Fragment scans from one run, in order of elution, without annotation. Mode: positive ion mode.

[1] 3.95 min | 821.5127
72.082  4
100.113  20
282.183  16
310.177  17
311.178  3
324.193  4
437.277  100
438.280  26
439.287  11
451.293  14
452.292  3

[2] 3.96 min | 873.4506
100.113  9
123.044  6
137.059  7
181.083  16
195.098  6
235.127  5
244.121  12
251.128  6
253.105  4
267.120  5
281.106  5
295.148  6
343.192  7
367.178  10
385.176  7
407.235  4
413.181  5
437.216  5
439.218  5
455.230  5
470.287  67
471.294  22
492.267  4
527.239  5
620.330  10
638.336  37
639.339  9
747.427  36
748.429  15
765.437  100
766.442  31
767.445  6
809.454  53
810.454  26
811.465  7
873.450  75

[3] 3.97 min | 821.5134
72.082  4
100.113  18
282.183  19
310.177  19
311.180  4
437.277  100
438.280  27
439.284  5

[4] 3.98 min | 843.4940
100.114  3
230.140  3
311.195  2
437.275  2
456.307  13
457.310  5
527.246  2
605.327  28
606.329  9
607.345  2
714.415  26
715.418  9
716.424  2
732.428  55
733.430  22
734.436  5
841.469  2
843.495  100

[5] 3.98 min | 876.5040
137.056  6
179.102  3
181.085  3
195.101  3
197.079  7
209.082  4
255.118  3
265.112  3
279.125  3
311.152  3
325.164  2
343.117  4
369.189  3
413.187  3
459.223  4
470.289  5
471.280  3
472.291  3
515.267  3
557.255  3
557.329  3
558.252  3
620.331  4
638.339  23
639.350  4
645.386  3
747.429  22
748.428  9
749.424  4
765.439  41
766.438  24
767.449  6
810.446  3
873.437  3
874.451  5
876.501  100

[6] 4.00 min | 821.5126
72.082  5
100.113  15
282.182  19
283.187  4
296.198  3
310.178  19
311.180  3
324.192  5
437.277  100
438.280  25
439.282  4
451.292  5

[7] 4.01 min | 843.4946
100.113  8
185.166  2
202.144  3
209.080  2
213.163  2
230.140  10
231.139  3
256.167  3
283.201  4
311.151  2
311.199  8
329.208  6
438.281  2
456.307  50
457.313  17
605.327  28
606.332  6
607.333  3
714.414  21
715.422  9
716.442  2
732.426  58
733.433  21
734.434  5
841.483  3
843.494  100

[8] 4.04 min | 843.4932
100.113  11
101.116  2
137.057  7
193.085  3
195.103  2
202.144  8
209.081  4
230.140  18
237.110  3
253.106  5
267.120  2
269.142  3
283.116  3
283.208  5
311.146  3
311.197  3
312.197  3
329.209  5
353.242  3
441.212  3
451.196  2
456.307  44
457.311  11
458.313  4
469.210  2
605.326  31
606.328  13
607.339  5
714.413  33
715.419  14
716.392  3
732.426  68
733.427  37
734.431  7
841.486  4
843.493  100

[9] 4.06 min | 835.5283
72.082  3
100.113  15
296.197  19
297.201  3
324.193  19
325.195  3
451.293  100
452.295  27
453.298  4

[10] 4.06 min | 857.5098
451.296  3
452.296  2
619.342  26
620.346  8
728.431  27
729.435  10
730.430  2
746.443  53
747.446  20
748.450  6
857.510  100

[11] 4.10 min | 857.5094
451.292  4
452.296  3
619.343  28
620.346  8
728.431  28
729.435  12
730.437  2
746.442  56
747.445  22
748.446  6
857.510  100

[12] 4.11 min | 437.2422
84.082  28
85.086  4
97.065  4
100.112  14
113.060  4
126.056  4
132.089  4
140.069  8
163.072  4
168.103  18
179.066  4
179.106  5
193.082  4
209.077  7
225.124  4
251.093  4
251.123  5
270.158  4
295.156  36
304.671  4
309.155  100
310.153  4
311.153  5
315.669  4
318.159  5
351.697  4
358.710  16
359.216  6
365.705  5
372.705  25
373.206  15
373.699  4
427.258  6
428.258  4
435.193  4
437.248  12

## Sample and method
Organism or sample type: Pyrenochaeta gentianicola
Mass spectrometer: impact HD
Preparation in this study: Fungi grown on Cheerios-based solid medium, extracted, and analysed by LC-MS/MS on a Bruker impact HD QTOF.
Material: fungal culture extract
Medium: Cheerios-based medium
Dataset: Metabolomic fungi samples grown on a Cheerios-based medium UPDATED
